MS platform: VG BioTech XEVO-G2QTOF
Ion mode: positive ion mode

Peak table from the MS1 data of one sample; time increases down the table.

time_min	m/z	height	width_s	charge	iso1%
3.28	631.197	1.1e3	2	-	-
3.28	163.060	1.0e3	1	-	-
3.28	805.321	6.6e2	2	-	-
3.28	625.272	6.2e2	1	-	-
3.28	625.283	6.7e2	1	-	-
3.28	427.150	1.2e3	2	-	-
3.28	302.122	1.0e3	1	-	-
3.28	209.152	6.1e2	2	-	-
3.28	615.224	5.6e2	1	-	-
3.28	241.070	1.0e3	3	-	-
3.28	858.225	7.9e2	1	-	-
3.28	85.028	6.7e2	2	-	-
3.28	205.086	6.1e2	1	-	-
3.28	145.055	5.4e2	1	-	-
3.29	640.254	7.4e2	1	-	-
3.29	147.116	7.5e2	2	-	-
3.29	449.226	6.7e2	2	-	-
3.29	207.137	6.5e2	3	-	-
3.29	259.081	1.2e3	1	-	-
3.30	163.062	7.7e2	1	-	-
3.30	209.155	5.8e2	1	-	-
3.30	1028.456	1.6e3	1	1	55
3.30	302.125	1.4e3	1	-	-
3.30	182.081	1.7e3	3	-	-
3.30	422.199	1.4e3	3	-	-
3.30	197.116	5.5e2	1	-	-
3.30	206.082	7.9e2	2	-	-
3.30	1044.428	6.1e2	2	-	-
3.30	443.123	5.6e2	1	-	-
3.31	627.314	9.6e2	1	-	-
3.31	273.181	6.7e2	2	-	-
3.31	602.246	1.2e3	2	1	47
3.31	1028.433	8.3e2	1	-	-
3.31	140.070	8.3e2	3	-	-
3.31	602.237	1.2e3	2	1	48
3.31	624.263	8.8e2	2	1	28
3.31	624.291	9.3e2	2	-	-
3.31	1029.476	6.3e2	1	-	-
3.31	590.277	6.1e2	1	-	-
3.31	628.308	6.0e2	1	-	-
3.31	1044.454	5.9e2	2	-	-
3.32	1042.401	1.7e3	1	-	-
3.32	302.119	6.3e2	2	-	-
3.32	627.155	8.5e2	2	-	-
3.32	438.194	6.6e2	2	-	-
3.32	206.080	6.4e2	1	-	-
3.33	994.377	1.1e3	1	-	-
3.33	627.294	1.1e3	2	1	52
3.33	627.163	8.4e2	1	-	-
3.33	225.076	6.1e2	1	-	-
3.34	642.296	1.4e3	1	-	-
3.34	994.358	8.0e2	2	-	-
3.34	373.068	1.2e3	3	-	-
3.34	395.074	1.2e3	3	-	-
3.34	196.068	1.1e3	2	-	-
3.34	627.306	7.6e2	1	-	-
3.34	178.088	6.5e2	1	-	-
3.34	656.278	5.9e2	2	-	-
3.34	438.187	6.5e2	1	-	-
3.34	996.397	6.1e2	1	-	-
3.34	623.274	1.7e3	1	-	-
3.34	127.111	8.6e2	2	-	-
3.34	609.284	6.9e2	1	-	-
3.34	207.141	6.1e2	1	-	-
3.34	155.142	5.9e2	1	-	-
3.34	402.174	5.6e2	2	-	-
3.34	623.288	7.8e2	1	-	-
3.34	395.068	6.8e2	1	-	-
3.34	181.123	5.9e2	1	-	-
3.35	153.128	6.2e2	2	-	-
3.35	578.232	8.9e2	1	-	-
3.35	199.134	8.9e2	2	-	-
3.35	422.236	6.5e2	1	-	-
3.35	396.256	8.5e2	1	-	-
3.35	343.173	7.3e2	3	-	-
3.35	207.134	7.0e2	1	-	-
3.35	171.138	1.5e3	2	-	-
3.35	623.267	9.9e2	1	-	-
3.35	109.102	5.8e2	1	-	-
3.36	178.086	7.5e2	1	-	-
3.36	578.210	5.5e2	1	-	-
3.36	975.491	6.5e2	1	-	-
3.36	981.393	7.7e2	1	1	39
3.37	609.291	8.6e2	1	-	-
3.37	365.134	5.8e2	1	-	-
3.37	981.412	5.7e2	1	1	53
3.37	294.631	6.5e2	1	-	-
3.37	1000.457	1.5e3	2	1	64
3.37	307.100	1.2e3	1	-	-
3.37	133.101	1.0e3	4	-	-
3.37	294.640	5.7e2	1	-	-
3.37	404.177	5.5e2	1	-	-
3.37	974.474	1.9e3	2	1	54
3.37	1026.446	1.3e3	1	1	53
3.37	1014.498	9.7e2	2	-	-
3.37	424.201	5.7e2	1	-	-
3.37	415.136	9.7e2	2	-	-
3.37	285.628	7.8e2	2	2	59
3.37	225.118	6.8e2	2	-	-
3.37	1014.483	5.6e2	1	1	51
3.38	980.390	1.4e3	2	1	25
3.38	930.381	7.1e2	2	1	50
3.38	980.420	6.6e2	1	-	-
3.38	588.245	5.4e2	1	-	-
3.38	415.143	7.2e2	1	-	-
3.38	294.635	6.7e2	2	-	-
3.38	1143.524	5.6e2	1	1	33
3.38	404.191	1.3e3	2	-	-
3.38	1018.462	9.3e2	1	-	-
3.38	1247.593	7.3e2	2	-	-
3.38	988.413	5.5e2	2	1	54
3.38	1248.579	1.3e3	1	1	43
3.38	519.239	5.6e2	2	-	-
3.39	588.263	1.6e3	3	-	-
3.39	1247.551	1.5e3	2	-	-
3.39	1142.534	8.8e2	1	-	-
3.39	1018.478	1.0e3	1	-	-
3.39	185.081	8.1e2	2	-	-
3.39	365.134	8.0e2	1	-	-
3.39	151.112	1.3e3	3	-	-
3.39	976.365	1.1e3	2	-	-
3.39	640.268	8.6e2	1	-	-
3.39	164.042	8.2e2	3	-	-
3.39	285.630	6.8e2	2	1	25
3.40	427.173	1.9e3	2	-	-
3.40	1247.540	5.5e2	1	-	-
3.40	1247.567	8.5e2	1	-	-
3.40	353.088	5.5e2	1	-	-
3.40	139.075	8.0e2	4	-	-
3.40	609.282	1.9e3	2	-	-
3.40	167.143	1.6e3	2	-	-
3.40	1014.517	6.2e2	1	-	-
3.40	355.105	7.7e2	3	-	-
3.40	227.165	1.8e3	4	1	14
3.41	185.081	7.1e2	3	-	-
3.41	207.063	6.0e2	2	-	-
3.41	609.291	1.1e3	1	1	33
3.41	179.033	1.1e3	3	-	-
3.41	427.176	9.6e2	1	-	-
3.41	1012.473	7.7e2	1	-	-
3.42	434.277	5.9e2	2	-	-
3.42	622.264	6.2e2	1	-	-
3.42	481.087	8.7e2	1	-	-
3.42	330.171	9.2e2	1	-	-
3.43	481.100	1.6e3	3	-	-
3.43	628.179	5.8e2	1	-	-
3.43	207.065	9.4e2	3	-	-
3.43	317.030	8.1e2	3	-	-
3.43	427.168	6.5e2	1	-	-
3.43	656.271	5.6e2	2	-	-
3.43	438.195	9.6e2	3	-	-
3.43	330.180	9.3e2	1	-	-
3.44	195.065	1.9e3	2	-	-
3.44	178.056	5.8e2	1	-	-
3.44	625.273	1.7e3	1	-	-
3.44	608.302	7.5e2	1	-	-
3.44	422.192	5.7e2	1	-	-
3.44	622.267	1.1e3	1	-	-
3.44	628.143	6.0e2	2	-	-
3.44	317.035	5.5e2	1	-	-
3.45	430.212	6.4e2	1	-	-
3.45	638.261	1.2e3	2	1	40
3.45	1010.476	8.2e2	1	1	40
3.45	190.128	5.8e2	1	-	-
3.45	607.288	8.7e2	1	-	-
3.45	622.275	8.4e2	1	1	32
3.45	226.149	7.4e2	1	-	-
3.45	638.277	5.8e2	2	-	-
3.45	773.394	5.6e2	0	-	-
3.46	640.265	6.0e2	2	-	-
3.46	330.197	9.1e2	2	-	-
3.46	509.182	5.5e2	1	-	-
3.46	430.231	1.7e3	2	-	-
3.46	792.206	8.2e2	2	-	-
3.46	441.119	8.1e2	3	-	-
3.46	427.155	9.4e2	1	-	-
3.46	625.296	6.0e2	1	-	-
3.46	119.085	1.2e3	3	-	-
3.46	190.128	1.0e3	1	-	-
3.47	643.291	6.0e2	1	1	28
3.47	409.182	5.8e2	2	-	-
3.47	151.148	9.7e2	3	1	15
3.47	773.393	9.0e2	1	1	53
3.47	164.115	6.7e2	1	-	-
3.47	826.308	8.6e2	1	-	-
3.47	85.065	7.2e2	2	-	-
3.47	433.267	6.4e2	2	-	-
3.47	191.136	5.7e2	1	-	-
3.47	95.085	1.6e3	3	-	-
3.47	190.135	9.9e2	0	-	-
3.47	165.090	8.1e2	3	-	-
3.47	121.101	7.7e2	2	-	-
3.47	421.149	5.4e2	0	-	-
3.48	147.117	1.5e3	4	1	17
3.48	440.113	8.5e2	3	-	-
3.48	330.191	1.2e3	3	-	-
3.48	426.161	1.2e3	2	-	-
3.48	389.213	1.1e3	3	-	-
3.48	773.216	7.4e2	1	1	43
3.48	226.148	6.6e2	1	-	-
